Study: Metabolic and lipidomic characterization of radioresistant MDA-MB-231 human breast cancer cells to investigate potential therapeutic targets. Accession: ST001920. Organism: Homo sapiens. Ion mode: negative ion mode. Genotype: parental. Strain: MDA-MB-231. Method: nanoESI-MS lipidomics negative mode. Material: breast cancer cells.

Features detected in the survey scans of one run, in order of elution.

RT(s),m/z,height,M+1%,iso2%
69,615.1,2.8e3,-,-
69,864.3,2.8e3,-,-
69,1043.3,2.6e3,-,-
69,863.6,6.1e3,69,-
69,1066.8,5.6e3,76,-
69,592.3,4.6e3,-,-
69,1041.6,4.2e3,49,-
69,762.4,4.1e3,-,-
69,616.9,3.9e3,-,-
69,1042.9,3.4e3,-,-
69,811.2,3.2e3,-,-
69,1088.9,3.1e3,84,-
69,596.8,3.1e3,-,-
69,816.3,3.0e3,-,-
69,1091.7,3.0e3,-,-
69,757.2,2.8e3,-,-
69,1060.5,2.7e3,-,-
69,835.7,6.4e3,75,-
69,832.1,4.6e3,-,-
69,580.8,4.0e3,-,-
69,861.5,4.0e3,81,-
69,718.6,3.9e3,-,-
69,762.2,3.7e3,-,-
69,748.5,3.5e3,-,-
69,591.7,3.3e3,-,-
69,764.5,3.0e3,-,-
69,776.4,2.9e3,-,-
69,818.7,2.9e3,-,-
69,1093.3,2.6e3,-,-
69,844.3,2.5e3,-,-
69,1085.2,2.5e3,-,-
69,792.3,2.4e3,76,-
69,809.8,6.5e3,-,-
69,1039.3,5.3e3,-,-
69,831.5,5.2e3,81,-
69,1066.2,5.2e3,97,-
69,1037.7,4.5e3,91,-
69,559.9,4.5e3,-,-
69,590.2,4.3e3,-,-
69,1086.8,4.1e3,92,-
69,762.0,4.0e3,-,-
69,1061.6,4.0e3,82,-
69,718.5,3.9e3,-,-
69,613.4,3.5e3,-,-
69,1038.2,3.5e3,-,-
69,1063.0,3.4e3,100,-
69,1058.8,3.4e3,62,-
69,1090.3,3.1e3,-,-
69,1084.6,3.0e3,-,-
69,636.8,2.9e3,-,-
69,791.4,2.9e3,-,-
69,1035.2,2.8e3,-,-
69,549.1,2.8e3,-,-
69,654.2,2.6e3,-,-
69,782.2,2.5e3,-,-
69,829.5,2.4e3,-,-
69,772.5,2.4e3,-,-
69,1109.4,2.4e3,-,-
69,1112.8,2.3e3,-,-
69,607.9,6.3e3,-,-
69,592.0,6.2e3,-,-
69,1039.9,5.3e3,80,-
69,580.0,5.2e3,-,-
69,806.0,4.6e3,-,-
69,1064.4,4.5e3,-,-
69,1067.6,4.5e3,-,-
69,889.6,3.6e3,-,-
69,1086.6,3.5e3,107,-
69,783.2,3.5e3,-,-
69,598.1,3.5e3,-,-
69,559.7,3.4e3,-,-
69,816.4,3.4e3,-,-
69,1060.3,3.4e3,87,-
69,821.6,3.2e3,-,-
69,630.0,3.1e3,-,-
69,577.5,3.0e3,-,-
69,1014.6,3.0e3,71,-
69,775.5,3.0e3,-,-
69,746.6,2.9e3,-,-
69,812.0,2.8e3,-,-
69,1058.4,2.7e3,-,-
69,1089.4,2.7e3,-,-
69,551.9,2.6e3,-,-
69,638.0,2.6e3,-,-
69,1112.2,2.6e3,109,-
69,1071.4,2.4e3,-,-
69,806.8,6.7e3,-,-
69,835.4,6.1e3,-,-
69,1064.7,5.8e3,89,-
69,1040.2,5.7e3,75,-
69,831.7,5.6e3,75,-
69,606.7,5.2e3,-,-
69,556.6,4.9e3,-,-
69,805.5,4.6e3,-,-
69,836.0,4.5e3,-,-
69,1038.6,4.4e3,84,-
69,830.6,3.8e3,-,-
69,1036.0,3.6e3,89,-
69,639.9,3.6e3,-,-
69,595.9,3.5e3,-,-
